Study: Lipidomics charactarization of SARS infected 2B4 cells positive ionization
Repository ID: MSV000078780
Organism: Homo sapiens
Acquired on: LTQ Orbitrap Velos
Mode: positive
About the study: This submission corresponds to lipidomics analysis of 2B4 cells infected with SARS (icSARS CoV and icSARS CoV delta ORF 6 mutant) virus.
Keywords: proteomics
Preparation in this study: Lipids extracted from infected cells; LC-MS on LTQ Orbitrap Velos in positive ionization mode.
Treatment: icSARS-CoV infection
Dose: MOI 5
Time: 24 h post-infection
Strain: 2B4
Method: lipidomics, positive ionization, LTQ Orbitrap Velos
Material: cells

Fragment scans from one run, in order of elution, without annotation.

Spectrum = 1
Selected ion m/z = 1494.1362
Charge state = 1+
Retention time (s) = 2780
732.632;5%
733.658;10%
734.648;88%
748.739;11%
760.641;100%
761.633;15%
762.656;5%
774.718;15%
775.758;2%
819.796;2%
845.837;3%
917.756;4%
943.691;9%
944.806;4%
1435.148;6%

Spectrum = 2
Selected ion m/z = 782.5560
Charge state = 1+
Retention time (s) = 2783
184.047;67%
599.579;18%
627.614;17%
641.600;5%
723.552;100%

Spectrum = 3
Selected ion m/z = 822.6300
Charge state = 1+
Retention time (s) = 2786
184.009;100%
184.937;8%
508.433;2%
637.646;3%
639.556;6%
681.687;10%
763.582;16%

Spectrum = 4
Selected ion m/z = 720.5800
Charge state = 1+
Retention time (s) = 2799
184.031;100%
185.028;19%
186.058;7%
479.346;3%
480.368;3%
579.578;13%

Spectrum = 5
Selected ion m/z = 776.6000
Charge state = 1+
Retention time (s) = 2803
184.019;100%
184.999;27%
185.999;12%
364.300;3%
385.323;8%
387.259;18%
390.260;49%
392.269;22%
418.292;5%
577.636;2%
591.621;7%
635.648;5%
758.586;10%

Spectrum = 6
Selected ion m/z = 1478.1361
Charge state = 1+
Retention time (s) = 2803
718.612;86%
719.696;2%
732.722;14%
733.714;3%
734.727;25%
744.661;22%
746.767;3%
748.719;4%
758.706;3%
760.638;100%
774.715;14%
901.799;4%
943.728;6%
1419.235;6%

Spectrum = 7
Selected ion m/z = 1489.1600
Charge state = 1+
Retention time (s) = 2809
718.597;7%
719.588;6%
744.630;100%
745.627;99%
758.640;13%
759.634;14%
770.634;10%
771.651;9%
927.674;6%
928.671;8%
1430.188;7%

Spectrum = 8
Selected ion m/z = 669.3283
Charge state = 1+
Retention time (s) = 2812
277.278;7%
295.262;85%
339.965;27%
557.453;3%
613.479;31%
650.914;4%
652.264;100%

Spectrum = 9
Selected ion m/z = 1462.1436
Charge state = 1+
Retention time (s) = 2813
718.625;93%
719.400;3%
732.645;12%
744.642;100%
745.612;2%
758.657;13%
901.699;7%
927.779;7%
1403.222;6%

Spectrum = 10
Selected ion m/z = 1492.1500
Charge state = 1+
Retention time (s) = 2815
718.597;87%
732.580;29%
744.632;31%
745.608;14%
746.638;25%
747.685;19%
748.613;36%
758.694;8%
759.753;3%
760.690;20%
761.697;4%
762.727;5%
774.603;100%
788.649;16%
901.794;3%
927.763;2%
957.724;10%
1433.232;12%

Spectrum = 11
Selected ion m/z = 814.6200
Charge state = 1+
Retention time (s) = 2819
184.044;100%
185.015;24%
186.036;6%
629.623;29%
673.685;3%
755.562;5%
771.594;3%

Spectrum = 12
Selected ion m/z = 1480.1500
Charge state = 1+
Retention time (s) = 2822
718.637;58%
719.668;90%
720.644;69%
732.642;13%
733.683;16%
734.637;35%
735.710;22%
736.659;9%
744.731;11%
745.693;22%
746.686;34%
760.655;66%
761.660;100%
762.637;66%
774.675;18%
775.735;14%
776.734;9%
1421.189;15%

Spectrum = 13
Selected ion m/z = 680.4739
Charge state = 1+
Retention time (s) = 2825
184.124;5%
324.344;3%
535.602;5%
567.375;3%
568.506;6%
620.289;2%
622.770;2%
623.539;16%
624.446;100%
662.520;22%
663.491;16%
671.980;2%

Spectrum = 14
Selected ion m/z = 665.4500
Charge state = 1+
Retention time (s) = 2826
552.402;6%
553.401;13%
608.552;27%
609.426;100%
610.179;5%

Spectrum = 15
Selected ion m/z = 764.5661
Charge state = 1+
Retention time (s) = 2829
184.036;25%
185.028;10%
186.013;8%
280.310;2%
378.283;100%
387.313;42%
392.299;2%
404.297;9%
406.333;5%
623.547;16%
746.601;18%

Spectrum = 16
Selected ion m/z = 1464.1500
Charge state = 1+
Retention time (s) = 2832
718.629;62%
719.619;29%
720.646;24%
732.643;11%
733.654;5%
734.675;3%
744.640;24%
745.670;34%
746.681;100%
758.699;3%
759.669;5%
760.700;12%
901.704;6%
903.715;2%
928.723;2%
929.702;6%
1405.160;7%

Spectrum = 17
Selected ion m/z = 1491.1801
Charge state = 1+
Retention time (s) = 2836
719.561;4%
720.651;3%
744.665;66%
745.671;69%
746.674;100%
747.667;95%
758.671;12%
759.708;11%
760.733;12%
761.699;13%
770.629;3%
772.817;7%
773.715;7%
927.858;10%
928.833;7%
929.778;6%
930.841;7%
1432.266;9%

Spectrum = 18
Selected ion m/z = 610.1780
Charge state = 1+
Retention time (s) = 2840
91.057;4%
149.044;14%
167.054;5%
221.083;27%
239.093;15%
268.976;3%
281.049;13%
285.007;37%
299.059;21%
344.973;6%
355.067;100%
400.981;9%
415.033;8%
418.992;7%
441.207;4%
496.265;6%
497.268;13%
498.271;6%

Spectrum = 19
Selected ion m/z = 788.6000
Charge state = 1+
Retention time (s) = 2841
184.009;100%
184.988;23%
186.009;7%
603.570;22%
647.643;2%
745.538;2%
788.592;3%

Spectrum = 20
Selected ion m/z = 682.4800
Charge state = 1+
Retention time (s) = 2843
264.210;74%
266.131;9%
279.306;6%
333.221;7%
345.258;13%
383.448;7%
502.580;100%
504.610;16%
520.612;29%
535.507;6%
536.641;43%
558.595;25%
594.969;8%
626.545;38%
636.367;6%
664.631;18%
665.626;38%
673.782;31%

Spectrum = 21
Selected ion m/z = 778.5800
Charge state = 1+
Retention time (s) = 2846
385.303;4%
386.317;6%
387.322;4%
389.344;37%
390.305;100%
392.320;13%
393.316;17%
394.320;9%
637.620;7%
760.625;19%

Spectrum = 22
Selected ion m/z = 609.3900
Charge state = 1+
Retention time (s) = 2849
221.068;2%
281.052;3%
355.044;47%
371.102;3%
496.315;4%
497.296;9%
552.427;25%
553.349;100%
554.108;4%
577.119;2%

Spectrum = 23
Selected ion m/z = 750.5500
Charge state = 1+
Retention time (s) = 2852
184.050;12%
185.055;6%
186.090;4%
266.225;2%
359.304;13%
361.260;22%
364.243;100%
365.318;4%
366.286;2%
387.270;46%
390.263;73%
392.271;56%
392.952;2%
609.519;12%
732.562;35%

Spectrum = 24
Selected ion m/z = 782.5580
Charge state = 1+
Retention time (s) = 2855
184.026;56%
599.538;13%
627.592;100%
641.585;24%
723.538;72%

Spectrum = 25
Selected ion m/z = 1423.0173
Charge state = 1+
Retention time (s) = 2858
676.659;5%
677.539;6%
678.594;24%
704.323;74%
705.735;100%
717.716;7%
718.663;63%
719.595;43%
720.849;65%
732.713;4%
744.613;11%
747.041;5%
748.861;18%
888.756;12%
901.869;66%
903.557;50%
1364.413;24%

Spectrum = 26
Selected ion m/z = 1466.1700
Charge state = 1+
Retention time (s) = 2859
706.675;3%
718.588;12%
719.603;18%
720.619;88%
721.643;10%
722.668;4%
732.605;3%
734.652;16%
744.670;3%
745.655;6%
746.637;100%
747.617;31%
748.659;21%
760.649;19%
761.734;4%
903.703;7%
929.795;8%
1407.103;9%

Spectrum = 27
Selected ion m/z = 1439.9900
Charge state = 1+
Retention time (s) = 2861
184.072;100%
185.074;6%
362.706;7%
363.238;6%
420.806;6%
495.239;13%
551.305;11%
607.373;11%
607.581;5%
616.399;5%
756.057;5%
809.838;7%
846.249;6%
997.810;6%
1002.838;7%
1329.256;7%
1339.482;6%
1369.220;6%

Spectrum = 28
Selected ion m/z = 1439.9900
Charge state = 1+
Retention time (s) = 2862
718.662;12%
719.725;12%
720.683;100%
721.699;23%
722.723;17%
733.716;4%
734.698;21%
735.773;2%
748.850;3%
902.995;4%
903.776;6%
905.637;3%
1381.188;4%

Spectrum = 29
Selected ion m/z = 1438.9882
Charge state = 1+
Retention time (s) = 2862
692.694;8%
693.638;3%
718.651;47%
719.756;53%
720.673;100%
721.632;92%
722.303;5%
732.712;11%
733.813;6%
734.813;12%
735.734;11%
746.681;4%
747.649;6%
901.784;6%
902.769;7%
903.845;6%
904.810;6%
1380.250;11%

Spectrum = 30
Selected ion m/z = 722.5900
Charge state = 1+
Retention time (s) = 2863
184.072;100%
185.075;26%
186.076;12%

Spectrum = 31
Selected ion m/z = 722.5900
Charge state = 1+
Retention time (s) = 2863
184.024;100%
185.013;32%
186.024;12%
359.245;2%
364.257;6%
607.476;3%
663.483;52%

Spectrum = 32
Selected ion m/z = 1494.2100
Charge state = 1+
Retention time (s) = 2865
720.635;14%
721.712;5%
733.743;3%
734.628;16%
746.686;64%
747.678;100%
748.665;66%
749.685;3%
760.652;27%
761.678;19%
762.691;12%
773.679;5%
774.659;15%
775.707;4%
929.762;3%
930.755;8%
931.806;6%
1435.271;10%

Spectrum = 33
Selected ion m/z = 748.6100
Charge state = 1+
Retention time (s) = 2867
184.042;100%
185.014;30%
186.026;11%
364.268;8%
385.291;2%

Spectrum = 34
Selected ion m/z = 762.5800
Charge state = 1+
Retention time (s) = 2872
184.034;100%
185.025;26%
186.022;11%
378.267;4%
577.558;5%

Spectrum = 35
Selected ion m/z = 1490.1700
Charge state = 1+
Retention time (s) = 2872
718.632;9%
720.729;8%
744.658;61%
745.682;5%
746.665;100%
747.633;2%
758.656;13%
760.682;11%
770.700;6%
772.666;19%
927.723;7%
929.767;5%
1431.217;7%

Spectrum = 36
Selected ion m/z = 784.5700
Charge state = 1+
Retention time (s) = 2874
184.032;100%
184.930;5%
600.539;3%
629.583;10%
643.587;4%
724.560;18%
725.562;21%

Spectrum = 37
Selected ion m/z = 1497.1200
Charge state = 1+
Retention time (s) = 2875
720.666;24%
721.721;25%
722.765;43%
734.672;30%
735.600;34%
736.679;39%
737.699;18%
747.790;46%
748.678;77%
749.692;100%
750.703;35%
751.734;28%
761.749;52%
762.665;73%
763.715;44%
775.732;35%
776.664;30%
1438.190;19%

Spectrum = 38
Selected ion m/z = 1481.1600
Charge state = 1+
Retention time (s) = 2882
719.542;3%
720.642;100%
721.639;92%
734.649;31%
735.625;31%
746.670;34%
747.643;39%
748.706;6%
749.715;3%
760.643;64%
761.614;70%
762.726;5%
763.747;3%
774.741;11%
775.671;13%
943.762;9%
944.779;14%
1422.168;12%

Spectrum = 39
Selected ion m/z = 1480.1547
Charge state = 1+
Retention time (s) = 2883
718.651;3%
719.637;5%
720.640;100%
721.586;3%
733.629;4%
734.623;30%
746.644;39%
747.626;4%
748.627;6%
760.640;75%
761.607;7%
762.678;4%
774.625;14%
903.771;3%
917.782;3%
943.684;11%
1421.145;8%

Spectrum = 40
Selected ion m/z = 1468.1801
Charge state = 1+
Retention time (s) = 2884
720.653;61%
721.647;90%
722.642;50%
734.682;10%
735.644;20%
736.724;8%
746.641;56%
747.646;100%
748.650;64%
760.669;9%
761.673;19%
762.725;8%
903.786;4%
904.718;8%
905.728;5%
930.801;8%
931.804;8%
1409.250;11%

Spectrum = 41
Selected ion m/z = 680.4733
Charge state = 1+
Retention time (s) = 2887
283.305;3%
285.765;6%
304.133;2%
369.455;3%
396.392;3%
407.669;12%
416.372;6%
495.440;2%
535.622;3%
561.673;6%
567.335;3%
569.344;4%
623.508;11%
624.466;62%
644.429;2%
645.987;2%
662.524;46%
663.532;100%

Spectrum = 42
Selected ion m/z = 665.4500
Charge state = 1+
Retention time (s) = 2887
383.137;3%
384.140;10%
385.144;6%
439.199;11%
440.203;44%
441.206;39%
495.263;13%
496.265;68%
497.268;100%
552.327;5%
553.330;14%

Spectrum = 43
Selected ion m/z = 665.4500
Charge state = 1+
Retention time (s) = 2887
552.400;6%
553.366;13%
608.538;27%
609.422;100%
610.127;4%

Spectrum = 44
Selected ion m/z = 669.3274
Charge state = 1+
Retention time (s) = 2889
277.264;9%
295.277;85%
340.007;26%
557.507;3%
612.512;4%
613.482;57%
614.217;2%
651.251;9%
652.313;100%

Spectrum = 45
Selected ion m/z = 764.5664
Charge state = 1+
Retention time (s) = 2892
102.127;100%
143.126;6%
184.072;59%
185.076;17%
186.077;11%
187.079;6%
342.342;4%
396.357;4%
498.222;4%
524.675;4%
604.201;4%

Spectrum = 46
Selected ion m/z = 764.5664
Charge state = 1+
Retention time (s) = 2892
184.023;34%
185.010;12%
185.985;11%
187.037;3%
359.328;4%
373.361;3%
378.286;100%
379.410;4%
387.285;39%
392.276;10%
404.392;9%
406.384;11%
579.531;15%
609.651;4%
623.547;57%
663.561;4%
705.602;4%
746.617;17%

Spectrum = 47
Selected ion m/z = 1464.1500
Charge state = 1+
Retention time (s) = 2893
718.625;58%
719.580;3%
720.664;54%
732.761;14%
734.702;6%
744.654;37%
745.704;3%
746.679;100%
747.772;2%
758.748;5%
760.677;14%
901.806;8%
903.681;2%
927.763;4%
929.799;6%
1405.375;8%

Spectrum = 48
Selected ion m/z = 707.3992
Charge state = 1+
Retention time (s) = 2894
184.006;95%
184.990;13%
266.210;2%
321.979;30%
333.326;26%
351.335;100%
566.543;4%
583.605;3%
688.650;3%
690.311;74%
691.007;2%

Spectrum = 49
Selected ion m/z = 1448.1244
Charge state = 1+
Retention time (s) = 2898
524.338;27%
651.552;8%
702.615;14%
704.670;22%
716.797;10%
718.615;56%
719.706;13%
732.633;17%
742.597;8%
744.738;100%
745.871;33%
747.261;27%
747.874;22%
787.928;12%
870.532;32%
871.879;21%
927.854;21%
928.885;30%

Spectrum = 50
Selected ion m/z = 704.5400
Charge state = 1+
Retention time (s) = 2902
95.085;5%
97.100;3%
109.100;3%
121.100;4%
122.103;2%
124.999;3%
135.116;4%
184.072;100%
185.075;10%
266.282;8%
267.285;8%
268.288;4%
339.286;17%
340.290;29%
341.293;17%
364.257;3%
365.261;5%
366.264;2%

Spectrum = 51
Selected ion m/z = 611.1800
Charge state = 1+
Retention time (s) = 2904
91.057;6%
149.043;19%
167.054;6%
221.082;27%
222.083;14%
239.093;15%
240.094;8%
281.049;13%
282.049;10%
285.007;39%
286.007;26%
299.059;21%
300.059;15%
355.066;72%
356.067;100%
401.981;12%
416.033;9%
419.992;8%

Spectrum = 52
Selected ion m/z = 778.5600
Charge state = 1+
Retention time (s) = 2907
361.282;4%
364.265;27%
385.273;13%
386.293;24%
387.305;24%
389.319;24%
390.291;58%
391.322;3%
392.308;63%
393.301;68%
394.303;36%
415.341;15%
418.331;21%
637.605;100%
760.625;38%

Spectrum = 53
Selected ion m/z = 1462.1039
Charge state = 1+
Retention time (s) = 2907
716.552;34%
717.343;4%
718.603;100%
719.665;8%
720.693;9%
732.660;11%
742.856;19%
744.603;97%
745.243;6%
746.724;39%
758.760;12%
760.558;5%
773.663;8%
774.697;4%
901.760;15%
927.914;9%
1403.070;11%
1452.760;5%

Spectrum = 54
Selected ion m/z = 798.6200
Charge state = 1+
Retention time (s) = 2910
184.043;100%
185.045;18%
186.040;5%
657.619;7%
664.525;3%
675.626;2%
739.560;4%
755.573;21%

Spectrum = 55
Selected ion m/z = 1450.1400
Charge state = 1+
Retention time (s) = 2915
690.640;28%
703.700;18%
704.624;48%
706.623;44%
718.714;82%
720.663;29%
730.693;14%
732.687;100%
744.686;56%
745.715;15%
746.684;94%
747.743;38%
758.632;9%
760.656;37%
915.772;11%
927.648;11%
929.712;40%
930.779;31%

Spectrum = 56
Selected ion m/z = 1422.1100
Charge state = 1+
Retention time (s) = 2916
675.691;12%
676.676;9%
701.670;16%
702.989;24%
703.694;42%
704.643;62%
706.379;19%
716.719;17%
718.609;100%
720.635;55%
732.683;25%
744.586;28%
789.851;11%
844.933;12%
884.705;25%
901.782;34%
902.964;24%
930.787;36%

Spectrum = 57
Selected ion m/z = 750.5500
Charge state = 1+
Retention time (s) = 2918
184.047;19%
185.025;8%
186.079;7%
266.271;3%
359.269;13%
361.280;15%
364.274;100%
365.298;5%
366.340;3%
387.329;48%
390.294;71%
390.964;3%
392.311;49%
412.333;2%
609.560;13%
707.545;21%
732.616;33%

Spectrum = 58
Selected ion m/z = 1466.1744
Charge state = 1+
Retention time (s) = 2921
706.628;2%
718.663;3%
719.752;4%
720.639;87%
721.633;5%
722.621;2%
734.639;15%
745.752;4%
746.656;100%
747.697;8%
748.738;4%
760.658;16%
761.754;2%
903.731;7%
929.632;9%
1407.196;9%

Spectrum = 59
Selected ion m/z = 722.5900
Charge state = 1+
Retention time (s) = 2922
184.015;100%
185.009;31%
186.013;13%
364.240;5%
663.446;12%

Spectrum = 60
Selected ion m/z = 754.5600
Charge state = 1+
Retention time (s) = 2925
361.286;15%
362.288;26%
363.287;17%
364.277;6%
365.285;7%
366.260;4%
390.317;5%
391.343;4%
392.314;65%
393.302;100%
394.313;56%
613.592;60%
614.238;2%
695.494;6%
736.625;32%
